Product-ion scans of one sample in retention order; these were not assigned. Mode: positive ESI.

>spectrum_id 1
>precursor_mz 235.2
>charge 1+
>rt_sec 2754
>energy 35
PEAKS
mz 86.0 intens 100
mz 86.9 intens 6

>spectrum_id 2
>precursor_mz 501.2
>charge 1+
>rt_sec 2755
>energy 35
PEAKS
mz 281.1 intens 4
mz 291.0 intens 3
mz 325.1 intens 100
mz 326.1 intens 16
mz 327.1 intens 3
mz 367.1 intens 14
mz 368.0 intens 2
mz 368.2 intens 2
mz 397.2 intens 2
mz 421.1 intens 5
mz 425.1 intens 3
mz 439.2 intens 3
mz 455.1 intens 4
mz 457.1 intens 16
mz 458.1 intens 5
mz 465.0 intens 6
mz 483.1 intens 21
mz 484.0 intens 6
mz 484.3 intens 4

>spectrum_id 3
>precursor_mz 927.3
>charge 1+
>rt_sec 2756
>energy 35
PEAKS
mz 325.1 intens 29
mz 339.1 intens 33
mz 367.1 intens 54
mz 419.0 intens 41
mz 454.9 intens 52
mz 455.1 intens 41
mz 495.0 intens 42
mz 495.2 intens 33
mz 525.1 intens 59
mz 547.0 intens 36
mz 559.0 intens 46
mz 565.0 intens 44
mz 567.1 intens 42
mz 587.0 intens 75
mz 600.8 intens 51
mz 601.0 intens 38
mz 621.1 intens 30
mz 648.8 intens 46
mz 649.1 intens 58
mz 661.0 intens 31
mz 678.7 intens 31
mz 679.0 intens 49
mz 679.2 intens 38
mz 715.1 intens 28
mz 796.2 intens 31
mz 841.1 intens 35
mz 861.0 intens 42
mz 873.0 intens 36
mz 880.8 intens 29
mz 897.1 intens 100
mz 900.1 intens 46
mz 907.2 intens 43
mz 908.0 intens 71
mz 908.3 intens 31
mz 908.5 intens 43
mz 909.1 intens 68

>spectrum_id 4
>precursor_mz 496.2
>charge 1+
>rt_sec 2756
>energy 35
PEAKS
mz 285.1 intens 5
mz 302.8 intens 3
mz 332.9 intens 3
mz 443.3 intens 2
mz 461.1 intens 100
mz 477.0 intens 2
mz 477.2 intens 3
mz 478.7 intens 43

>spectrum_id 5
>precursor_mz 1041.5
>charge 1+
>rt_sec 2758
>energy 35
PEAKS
mz 457.2 intens 3
mz 467.3 intens 3
mz 503.2 intens 4
mz 521.1 intens 5
mz 539.1 intens 16
mz 557.1 intens 100
mz 557.8 intens 3
mz 629.0 intens 3
mz 629.3 intens 5
mz 697.0 intens 5
mz 697.2 intens 8
mz 703.1 intens 4
mz 714.8 intens 21
mz 715.2 intens 15
mz 732.6 intens 7
mz 733.1 intens 49
mz 740.2 intens 3
mz 758.2 intens 4
mz 776.2 intens 4
mz 858.7 intens 3
mz 862.0 intens 3
mz 862.2 intens 3
mz 862.4 intens 3
mz 878.5 intens 3
mz 878.8 intens 3
mz 880.1 intens 10
mz 895.0 intens 46
mz 938.2 intens 3
mz 938.4 intens 4
mz 966.3 intens 3
mz 988.1 intens 3
mz 992.4 intens 3
mz 995.1 intens 3
mz 1022.5 intens 3
mz 1023.2 intens 3
mz 1024.5 intens 3

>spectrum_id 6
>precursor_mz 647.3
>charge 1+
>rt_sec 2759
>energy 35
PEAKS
mz 285.0 intens 6
mz 303.1 intens 9
mz 571.0 intens 3
mz 571.2 intens 3
mz 615.1 intens 37
mz 616.1 intens 11
mz 629.1 intens 100
mz 630.1 intens 25

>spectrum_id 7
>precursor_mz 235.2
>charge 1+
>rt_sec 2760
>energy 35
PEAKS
mz 85.9 intens 100
mz 86.9 intens 7

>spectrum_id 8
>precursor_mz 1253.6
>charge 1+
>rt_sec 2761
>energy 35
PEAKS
mz 421.4 intens 42
mz 439.2 intens 100
mz 456.7 intens 41
mz 457.0 intens 61
mz 457.3 intens 37
mz 602.9 intens 29
mz 618.9 intens 47
mz 619.2 intens 32
mz 621.0 intens 30
mz 636.8 intens 48
mz 768.8 intens 21
mz 782.3 intens 22
mz 782.5 intens 37
mz 782.9 intens 94
mz 783.1 intens 82
mz 798.9 intens 21
mz 799.4 intens 93
mz 800.3 intens 41
mz 811.1 intens 24
mz 812.8 intens 21
mz 813.1 intens 21
mz 958.9 intens 25
mz 959.1 intens 24
mz 974.9 intens 43
mz 975.3 intens 29
mz 1081.5 intens 25
mz 1082.4 intens 22
mz 1104.9 intens 22
mz 1106.9 intens 62
mz 1107.1 intens 52
mz 1107.3 intens 29
mz 1120.3 intens 28
mz 1120.6 intens 48
mz 1120.9 intens 78
mz 1121.2 intens 77
mz 1233.2 intens 23

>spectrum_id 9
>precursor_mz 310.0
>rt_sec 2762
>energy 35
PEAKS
mz 174.9 intens 2
mz 176.9 intens 9
mz 180.0 intens 4
mz 181.9 intens 2
mz 201.9 intens 14
mz 202.9 intens 5
mz 203.9 intens 24
mz 208.0 intens 7
mz 209.0 intens 10
mz 209.9 intens 7
mz 211.0 intens 6
mz 217.9 intens 4
mz 224.9 intens 3
mz 239.9 intens 4
mz 241.9 intens 3
mz 244.0 intens 29
mz 245.0 intens 15
mz 246.0 intens 64
mz 246.8 intens 14
mz 247.0 intens 11
mz 253.0 intens 4
mz 266.8 intens 6
mz 267.8 intens 63
mz 268.9 intens 6
mz 279.1 intens 5
mz 281.0 intens 13
mz 281.9 intens 100
mz 282.9 intens 11
mz 291.1 intens 4

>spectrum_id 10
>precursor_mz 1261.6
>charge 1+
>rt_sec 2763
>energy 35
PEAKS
mz 453.2 intens 32
mz 488.9 intens 19
mz 561.2 intens 21
mz 597.0 intens 46
mz 611.6 intens 19
mz 615.1 intens 84
mz 755.0 intens 70
mz 760.9 intens 44
mz 772.8 intens 54
mz 777.1 intens 26
mz 790.9 intens 100
mz 810.8 intens 31
mz 811.3 intens 41
mz 896.1 intens 18
mz 921.3 intens 19
mz 952.5 intens 28
mz 952.6 intens 38
mz 952.9 intens 70
mz 953.2 intens 79
mz 953.5 intens 18
mz 1086.4 intens 17
mz 1098.7 intens 50
mz 1099.1 intens 28
mz 1114.2 intens 19
mz 1115.0 intens 63
mz 1115.3 intens 28
mz 1124.7 intens 17
mz 1172.9 intens 38
mz 1184.2 intens 31
mz 1215.3 intens 28
mz 1217.3 intens 52
mz 1218.1 intens 18
mz 1218.3 intens 28
mz 1218.4 intens 30
mz 1241.2 intens 22
mz 1243.2 intens 22

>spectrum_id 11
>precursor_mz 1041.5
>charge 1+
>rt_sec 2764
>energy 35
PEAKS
mz 539.0 intens 12
mz 539.3 intens 7
mz 557.2 intens 100
mz 611.3 intens 9
mz 628.9 intens 7
mz 629.3 intens 14
mz 665.3 intens 7
mz 667.3 intens 9
mz 696.8 intens 16
mz 697.1 intens 9
mz 702.9 intens 10
mz 714.4 intens 7
mz 714.9 intens 14
mz 715.1 intens 20
mz 733.0 intens 69
mz 776.3 intens 18
mz 791.3 intens 9
mz 863.4 intens 7
mz 865.2 intens 7
mz 879.0 intens 10
mz 880.1 intens 19
mz 880.3 intens 19
mz 884.1 intens 7
mz 895.0 intens 58
mz 895.7 intens 7
mz 901.9 intens 7
mz 938.2 intens 16
mz 957.3 intens 7
mz 967.3 intens 8
mz 993.1 intens 10
mz 997.2 intens 21
mz 1011.3 intens 7
mz 1022.0 intens 7
mz 1022.1 intens 8
mz 1023.5 intens 8
mz 1023.8 intens 17

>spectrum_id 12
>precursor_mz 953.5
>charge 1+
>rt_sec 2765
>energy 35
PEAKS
mz 389.0 intens 5
mz 395.2 intens 5
mz 407.2 intens 8
mz 407.3 intens 8
mz 423.0 intens 5
mz 435.1 intens 23
mz 453.2 intens 35
mz 471.2 intens 15
mz 567.1 intens 5
mz 579.0 intens 5
mz 596.9 intens 22
mz 597.4 intens 8
mz 611.2 intens 13
mz 614.6 intens 8
mz 615.1 intens 32
mz 629.1 intens 6
mz 629.3 intens 5
mz 646.9 intens 7
mz 647.1 intens 7
mz 647.3 intens 7
mz 755.1 intens 14
mz 773.1 intens 30
mz 777.3 intens 11
mz 790.2 intens 6
mz 791.0 intens 100
mz 861.1 intens 5
mz 907.3 intens 5
mz 908.0 intens 4
mz 909.2 intens 6
mz 911.3 intens 5
mz 922.0 intens 6
mz 927.8 intens 7
mz 934.1 intens 6
mz 934.4 intens 4
mz 935.2 intens 12
mz 935.4 intens 10

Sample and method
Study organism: Lotus japonicus
Mass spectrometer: LTQ-FT (Thermo Fisher Scientific)
Sample: organism: Lotus japonicus; tissue: stem; ecotype: B-129
Data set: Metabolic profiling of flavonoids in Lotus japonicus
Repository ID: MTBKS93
